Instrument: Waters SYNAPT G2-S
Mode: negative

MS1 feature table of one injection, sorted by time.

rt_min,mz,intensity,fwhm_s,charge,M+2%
11.35,307.195,2.8e3,12,1,-
11.35,393.172,1.7e3,17,-,-
11.35,904.602,1.2e3,4,1,-
11.38,455.268,4.1e2,5,-,-
11.38,409.146,3.8e2,13,-,-
11.39,362.237,9.4e2,19,-,-
11.43,467.413,3.2e2,8,-,-
11.45,394.176,3.5e2,22,-,-
11.46,397.333,1.4e3,4,1,-
11.46,388.254,3.4e2,17,-,-
11.48,409.237,4.2e2,29,-,-
11.51,144.045,3.3e2,32,-,-
11.56,507.274,6.1e2,42,-,-
11.58,381.232,5.2e3,11,1,5
11.61,187.098,4.9e2,12,-,-
11.61,316.949,3.3e2,33,-,-
11.63,349.206,6.8e2,16,-,-
11.65,377.247,5.1e2,49,-,-
11.65,248.974,3.3e2,14,-,-
11.66,639.486,3.3e2,9,-,-
11.68,838.597,4.3e2,23,-,-
11.70,255.231,3.8e2,15,-,-
11.71,425.259,2.5e3,10,1,-
11.74,351.222,8.1e2,12,1,-
11.76,289.974,7.4e2,34,1,-
11.76,407.188,6.2e2,18,-,-
11.76,218.988,4.5e2,7,-,-
11.78,321.211,4.2e3,12,1,6
11.79,417.239,3.6e2,10,-,-
11.83,411.348,5.3e2,5,-,-
11.83,812.584,3.8e2,30,1,-
11.85,224.002,6.8e2,51,-,-
11.85,335.227,5.5e2,4,-,-
11.88,469.287,9.9e2,14,-,-
11.90,255.234,4.6e2,32,-,-
11.93,555.287,4.7e2,22,-,-
11.93,296.945,3.6e2,11,-,-
11.94,193.087,5.5e2,25,-,-
11.96,341.195,4.1e2,27,-,-
11.98,316.947,3.5e2,12,-,-
